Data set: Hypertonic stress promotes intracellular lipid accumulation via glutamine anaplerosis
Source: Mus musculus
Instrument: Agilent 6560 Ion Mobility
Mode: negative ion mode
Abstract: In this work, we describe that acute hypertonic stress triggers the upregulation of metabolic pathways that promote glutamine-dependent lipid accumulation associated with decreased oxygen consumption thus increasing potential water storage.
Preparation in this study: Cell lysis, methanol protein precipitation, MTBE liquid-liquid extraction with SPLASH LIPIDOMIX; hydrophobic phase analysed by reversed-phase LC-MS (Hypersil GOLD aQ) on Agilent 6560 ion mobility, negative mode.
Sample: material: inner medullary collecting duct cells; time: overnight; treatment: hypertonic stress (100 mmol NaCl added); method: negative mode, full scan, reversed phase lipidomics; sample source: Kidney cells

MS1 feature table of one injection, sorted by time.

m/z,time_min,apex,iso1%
953.536,12.46,2.8e4,55
1502.144,12.46,1.7e4,91
850.618,12.46,1.7e4,-
832.559,12.46,1.4e4,58
1520.273,12.46,1.2e4,82
1574.163,12.46,8.7e3,62
1417.073,12.47,1.6e4,95
1601.067,12.47,1.4e4,104
675.535,12.49,2.1e4,61
1564.118,12.49,1.9e4,-
1513.052,12.49,1.8e4,61
1583.056,12.49,1.3e4,-
848.545,12.49,1.1e4,-
659.524,12.49,8.3e3,-
814.502,12.51,3.0e4,-
1567.086,12.51,2.6e4,99
1462.029,12.51,1.8e4,110
913.631,12.51,9.1e3,-
1659.085,12.51,8.8e3,94
723.529,12.51,8.5e3,-
1599.179,12.51,8.3e3,95
1609.068,12.52,2.4e4,110
1520.053,12.52,1.9e4,117
1475.088,12.52,1.5e4,146
798.558,12.54,2.5e4,-
721.502,12.54,1.5e4,-
1636.088,12.54,1.3e4,-
1577.080,12.54,1.0e4,-
1271.014,12.56,2.1e4,66
585.484,12.56,1.1e4,-
815.506,12.57,2.1e4,-
522.489,12.57,2.1e4,42
718.522,12.57,1.6e4,-
1420.039,12.57,1.6e4,89
840.517,12.57,1.0e4,-
851.586,12.57,8.0e3,-
929.537,12.59,1.4e4,57
1565.117,12.61,1.9e4,-
1653.127,12.61,1.0e4,115
1540.109,12.62,2.5e4,-
661.557,12.62,1.8e4,54
1556.107,12.62,1.3e4,-
649.558,12.62,1.2e4,-
895.570,12.62,7.9e3,-
1524.085,12.64,1.8e4,-
904.578,12.64,1.4e4,59
821.567,12.64,1.0e4,-
1566.120,12.66,2.1e4,72
1647.139,12.66,1.0e4,-
726.509,12.67,1.4e4,53
313.078,12.67,9.5e3,-
782.528,12.69,1.8e4,-
1557.110,12.69,1.6e4,-
165.040,12.69,1.6e4,-
841.522,12.69,1.2e4,-
745.521,12.69,1.1e4,-
239.060,12.69,1.1e4,-
1631.118,12.69,8.6e3,90
930.580,12.69,8.4e3,-
1518.079,12.70,2.5e4,102
1492.067,12.70,1.5e4,99
842.530,12.70,1.1e4,-
1550.096,12.70,8.5e3,-
647.598,12.70,8.2e3,-
782.497,12.72,2.8e4,47
896.564,12.72,2.7e4,-
594.511,12.72,1.3e4,-
832.511,12.72,1.2e4,-
607.566,12.72,1.1e4,-
1544.096,12.74,2.6e4,87
665.607,12.74,1.9e4,52
612.520,12.74,1.6e4,41
1612.121,12.74,1.3e4,96
637.574,12.74,8.3e3,-
770.535,12.75,2.8e4,49
1570.124,12.75,2.2e4,-
758.528,12.75,1.9e4,51
1552.095,12.75,1.4e4,99
1603.102,12.75,1.2e4,74
1578.098,12.75,1.2e4,-
665.552,12.75,1.1e4,-
1602.134,12.75,8.8e3,-
841.579,12.77,2.0e4,45
367.358,12.77,1.9e4,-
1627.120,12.77,9.8e3,98
1576.115,12.77,7.9e3,-
1541.124,12.79,2.2e4,-
1526.103,12.79,1.3e4,-
1589.180,12.80,3.0e4,90
1539.137,12.80,2.2e4,-
1488.078,12.82,2.4e4,98
1454.063,12.82,1.9e4,90
1618.195,12.82,9.7e3,88
1484.036,12.84,2.0e4,96
1427.097,12.84,1.6e4,79
1554.187,12.84,1.5e4,-
746.573,12.84,9.9e3,-
1527.141,12.85,2.6e4,97
795.589,12.85,2.1e4,-
834.562,12.85,9.1e3,-
